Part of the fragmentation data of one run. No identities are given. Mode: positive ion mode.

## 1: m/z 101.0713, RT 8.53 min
# peak_mz;RA
101.0349;50
101.0713;100
101.0792;13
101.1077;43

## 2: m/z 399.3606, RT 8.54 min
# peak_mz;RA
107.0859;14
109.0650;78
109.1012;29
121.1013;16
123.0806;18
123.1170;14
135.1169;18
147.1162;10
149.1325;19
159.1166;13
163.1113;14
163.1481;28
177.1274;40
191.1790;13
241.1954;18
303.3033;31
381.3512;41
399.3613;100

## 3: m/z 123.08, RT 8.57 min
# peak_mz;RA
108.0561;3
123.0794;100

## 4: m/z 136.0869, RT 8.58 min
# peak_mz;RA
108.0814;2
109.0109;2
109.0763;25
119.0605;8
121.0636;2
136.0868;100

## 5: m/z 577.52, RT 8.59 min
# peak_mz;RA
227.2002;100
228.2036;74
321.2381;7

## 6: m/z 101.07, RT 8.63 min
# peak_mz;RA
101.0349;70
101.0713;100
101.0792;18
101.1077;50

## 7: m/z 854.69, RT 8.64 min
# peak_mz;RA
133.0857;7
199.1688;20
227.2002;83
255.2313;100

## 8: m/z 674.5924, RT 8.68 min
# peak_mz;RA
109.1016;14
121.1015;6
123.1166;5
133.0862;6
135.1170;5
183.1378;23
195.1218;5
199.1321;25
245.2257;7
263.2364;6
307.2627;100
309.2783;19
325.2737;78

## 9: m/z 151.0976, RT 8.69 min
# peak_mz;RA
107.0856;14
109.0761;8
109.1014;4
110.0714;49
111.0793;71
124.0868;14
133.1010;3
134.0711;10
151.0976;100

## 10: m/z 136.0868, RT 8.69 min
# peak_mz;RA
107.0602;1
109.0109;2
109.0761;29
119.0602;6
121.0642;1
136.0868;100

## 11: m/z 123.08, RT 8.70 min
# peak_mz;RA
118.6864;4
123.0793;100

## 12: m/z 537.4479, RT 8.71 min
# peak_mz;RA
281.2950;19
282.2786;94
299.3048;12
537.4482;100

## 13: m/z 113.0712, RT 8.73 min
# peak_mz;RA
104.1095;3
113.0712;100

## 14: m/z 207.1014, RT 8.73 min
# peak_mz;RA
109.1013;4
115.9643;77
119.0862;7
132.1333;4
133.9744;9
137.0963;4
161.0816;5
165.0909;100
165.1130;5
165.9908;5
184.0017;6
192.1467;26
207.1007;17

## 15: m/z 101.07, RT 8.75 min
# peak_mz;RA
101.0349;56
101.0713;100
101.0792;14
101.1075;45

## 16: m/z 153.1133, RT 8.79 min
# peak_mz;RA
110.0715;15
111.0798;9
111.0919;22
112.0871;100
117.9598;6
136.0868;34
153.1133;66

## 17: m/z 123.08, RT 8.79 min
# peak_mz;RA
118.1545;2
123.0794;100

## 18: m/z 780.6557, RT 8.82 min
# peak_mz;RA
133.0859;4
227.1999;7
241.2162;8
255.2314;24
269.2471;100
283.2628;6

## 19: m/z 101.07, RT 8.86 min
# peak_mz;RA
101.0349;70
101.0713;100
101.0792;15
101.1076;45

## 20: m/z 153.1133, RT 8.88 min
# peak_mz;RA
110.0715;14
111.0798;7
111.0918;21
112.0871;100
136.0869;31
153.1133;60

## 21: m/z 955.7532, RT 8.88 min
# peak_mz;RA
321.2392;14
337.2727;4
657.5050;100
955.7555;99

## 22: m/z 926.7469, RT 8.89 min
# peak_mz;RA
227.2002;32
255.2315;26
283.2626;100

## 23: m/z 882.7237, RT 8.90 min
# peak_mz;RA
133.0858;4
227.2003;22
255.2313;27
283.2626;100

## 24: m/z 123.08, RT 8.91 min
# peak_mz;RA
108.0565;5
123.0792;100

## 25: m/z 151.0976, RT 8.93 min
# peak_mz;RA
105.0701;3
107.0858;11
109.0652;4
109.0762;9
109.1014;4
110.0714;50
111.0793;68
124.0869;12
134.0711;12
151.0976;100

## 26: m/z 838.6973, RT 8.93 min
# peak_mz;RA
227.2002;22
255.2315;24
283.2627;100

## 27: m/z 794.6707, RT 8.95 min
# peak_mz;RA
227.2001;13
255.2313;22
283.2626;100

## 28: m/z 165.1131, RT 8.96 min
# peak_mz;RA
107.0608;5
109.0764;3
110.0717;2
111.0794;6
111.0919;10
119.0857;5
121.0763;4
122.0714;14
123.0665;8
123.0798;2
123.0918;12
124.0511;2
124.0870;51
125.0949;10
137.0963;4
138.1025;9
148.0866;29
165.1134;100

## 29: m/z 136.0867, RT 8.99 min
# peak_mz;RA
107.0608;1
109.0111;1
109.0762;29
119.0604;6
121.0636;1
136.0867;100

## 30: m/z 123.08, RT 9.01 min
# peak_mz;RA
119.1415;4
123.0793;100

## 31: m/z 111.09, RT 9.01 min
# peak_mz;RA
110.0715;4
111.0442;2
111.0553;1
111.0676;2
111.0918;100

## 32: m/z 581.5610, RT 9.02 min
# peak_mz;RA
282.2786;100
283.2623;4
325.3206;32
326.3046;17
343.3313;24
563.5497;4

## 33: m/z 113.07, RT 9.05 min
# peak_mz;RA
111.0920;4
113.0712;100

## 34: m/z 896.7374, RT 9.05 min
# peak_mz;RA
255.2316;5
269.2471;44
283.2624;100
297.2778;15

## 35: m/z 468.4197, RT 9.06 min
# peak_mz;RA
105.0700;21
107.0857;48
109.1014;46
119.0856;23
121.1011;35
123.1167;26
126.0912;26
133.1009;23
135.1166;35
137.1323;26
147.1165;24
149.1324;22
152.1430;51
175.1481;16
220.2055;41
342.3149;28
410.3773;61
468.4189;100

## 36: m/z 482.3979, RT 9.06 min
# peak_mz;RA
105.0702;20
107.0858;53
108.0810;28
109.1014;36
121.1013;51
123.1168;23
124.0757;23
133.1011;25
135.1165;29
137.1322;23
138.0912;59
147.1165;18
148.1120;14
149.1321;34
161.1321;14
166.1221;17
464.3867;15
482.3982;100

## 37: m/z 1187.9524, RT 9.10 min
# peak_mz;RA
109.1015;4
127.1117;6
183.1742;9
383.3149;40
405.2966;30
411.3470;6
439.3775;25
461.3597;17
605.4742;100

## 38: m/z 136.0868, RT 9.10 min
# peak_mz;RA
107.0606;1
109.0107;2
109.0762;27
119.0604;6
121.0888;1
136.0868;100

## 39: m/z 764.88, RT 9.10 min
# peak_mz;RA
133.0857;5
269.2469;10
283.2626;100
297.2783;11
311.2936;15

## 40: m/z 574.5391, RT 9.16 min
# peak_mz;RA
227.1998;9
255.2314;31
269.2469;13
283.2625;100

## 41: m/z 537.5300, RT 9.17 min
# peak_mz;RA
281.2945;23
282.2786;100
299.3051;13

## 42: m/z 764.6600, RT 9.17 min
# peak_mz;RA
133.0860;5
241.2156;9
255.2317;7
269.2471;75
283.2625;100
297.2781;31
311.2934;17
367.2082;5

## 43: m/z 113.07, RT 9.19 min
# peak_mz;RA
113.0598;14
113.0713;53
113.0837;16
113.0904;86
113.1074;100

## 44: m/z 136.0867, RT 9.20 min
# peak_mz;RA
107.0608;2
109.0762;28
119.0606;7
121.0639;2
136.0868;100

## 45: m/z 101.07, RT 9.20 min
# peak_mz;RA
101.0349;66
101.0609;13
101.0713;100
101.0792;17
101.1076;45

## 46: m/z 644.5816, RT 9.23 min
# peak_mz;RA
109.1014;5
121.1017;10
133.0857;5
135.1163;4
219.2108;7
233.0762;5
253.2165;14
281.2469;68
283.2626;15
309.2783;100
311.2942;13
559.5170;12

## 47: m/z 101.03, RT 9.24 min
# peak_mz;RA
101.0349;67
101.0612;13
101.0713;100
101.0792;17
101.1076;47

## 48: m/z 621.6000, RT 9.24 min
# peak_mz;RA
211.0938;100
281.2943;22
282.2786;68
299.3044;19

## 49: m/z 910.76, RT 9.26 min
# peak_mz;RA
133.0857;5
227.1999;9
255.2312;49
283.2626;100
311.2939;52

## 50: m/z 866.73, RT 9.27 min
# peak_mz;RA
255.2313;36
283.2626;100
311.2938;43

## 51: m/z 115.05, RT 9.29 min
# peak_mz;RA
115.0502;68
115.0753;24
115.0870;37
115.0949;100
115.1232;28

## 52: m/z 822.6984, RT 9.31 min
# peak_mz;RA
255.2314;31
283.2625;100
311.2936;37

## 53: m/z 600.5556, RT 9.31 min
# peak_mz;RA
109.1013;5
121.1011;14
135.1167;7
219.2110;5
253.2166;5
281.2469;63
309.2428;5
309.2779;100
383.3166;4
559.5148;7
583.4520;6

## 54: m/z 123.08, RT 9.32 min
# peak_mz;RA
123.0666;15
123.0793;100
123.0917;60
123.1167;6

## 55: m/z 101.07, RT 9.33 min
# peak_mz;RA
101.0348;55
101.0713;100
101.0792;16
101.1075;36

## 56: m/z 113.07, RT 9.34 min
# peak_mz;RA
111.0912;5
113.0713;100

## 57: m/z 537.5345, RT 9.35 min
# peak_mz;RA
281.2945;23
282.2786;100
299.3050;13

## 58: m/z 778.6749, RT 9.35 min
# peak_mz;RA
255.2314;33
283.2626;100
311.2938;44

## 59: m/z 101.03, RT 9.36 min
# peak_mz;RA
101.0348;59
101.0713;100
101.1077;37

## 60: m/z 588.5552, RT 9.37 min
# peak_mz;RA
241.2157;7
269.2469;33
283.2626;100
297.2781;42
588.5494;7

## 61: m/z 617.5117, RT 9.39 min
# peak_mz;RA
109.1009;3
148.1220;2
209.1129;10
275.0029;2
280.9451;2
297.7448;2
313.2735;14
335.2534;3
339.2889;17
361.2690;4
365.4198;2
495.0322;2
505.5233;2
534.7631;2
617.5034;100

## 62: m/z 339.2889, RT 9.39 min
# peak_mz;RA
107.0857;27
109.1015;50
111.0804;8
111.1170;22
121.1012;55
123.1167;25
135.1163;46
137.1323;7
139.1111;7
149.1323;21
153.1275;5
155.2049;5
163.1473;6
247.2417;8
265.2515;8
339.2892;100

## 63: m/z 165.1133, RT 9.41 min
# peak_mz;RA
107.0607;12
109.0765;4
110.0715;3
111.0793;6
111.0917;13
119.0857;3
121.0760;3
122.0713;14
123.0667;12
123.0916;13
124.0510;3
124.0869;62
125.0948;13
137.0596;4
137.0960;5
138.1024;8
148.0867;36
165.1134;100

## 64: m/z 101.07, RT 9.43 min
# peak_mz;RA
101.0348;61
101.0713;100
101.0792;18
101.1076;39

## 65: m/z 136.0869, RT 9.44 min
# peak_mz;RA
107.0608;2
109.0105;2
109.0762;27
119.0604;5
121.0645;1
136.0868;100

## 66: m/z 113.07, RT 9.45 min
# peak_mz;RA
113.0599;11
113.0712;55
113.0836;13
113.0904;69
113.1074;100

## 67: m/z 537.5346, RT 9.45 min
# peak_mz;RA
281.2946;22
282.2786;100
299.3051;13

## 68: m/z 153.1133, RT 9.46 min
# peak_mz;RA
110.0716;11
111.0801;6
111.0919;20
112.0871;100
117.9598;4
136.0868;29
153.1133;56

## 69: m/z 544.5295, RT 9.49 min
# peak_mz;RA
241.2163;8
269.2473;38
283.2627;100
297.2783;54

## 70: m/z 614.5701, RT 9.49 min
# peak_mz;RA
107.0862;4
109.1009;5
111.0804;4
121.1010;31
123.1171;7
133.0857;5
135.1167;21
137.1322;6
155.1060;5
205.1948;7
233.2262;7
267.2319;73
281.2474;65
295.2627;100
309.2781;58
323.2934;13

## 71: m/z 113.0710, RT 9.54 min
# peak_mz;RA
112.0876;2
113.0599;12
113.0713;62
113.0837;13
113.0904;85
113.1074;100

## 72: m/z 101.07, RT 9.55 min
# peak_mz;RA
101.0349;59
101.0713;100
101.0792;17
101.1077;37

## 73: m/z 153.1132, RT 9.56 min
# peak_mz;RA
110.0715;10
111.0797;5
111.0918;20
112.0871;100
135.1167;4
136.0867;29
153.1132;53

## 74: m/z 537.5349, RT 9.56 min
# peak_mz;RA
281.2946;21
282.2787;100
299.3052;12

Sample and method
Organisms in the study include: Homo sapiens, Felis catus
MS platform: qExactive
Study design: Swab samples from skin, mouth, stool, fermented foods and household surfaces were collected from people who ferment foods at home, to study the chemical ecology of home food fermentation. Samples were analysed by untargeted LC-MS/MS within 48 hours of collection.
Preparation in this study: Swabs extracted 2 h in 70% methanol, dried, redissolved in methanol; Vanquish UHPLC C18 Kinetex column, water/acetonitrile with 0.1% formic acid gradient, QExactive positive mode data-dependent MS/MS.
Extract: 70% methanol swab extract
Method: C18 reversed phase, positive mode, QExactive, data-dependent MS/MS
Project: Fermentation Festival Samples GNPS
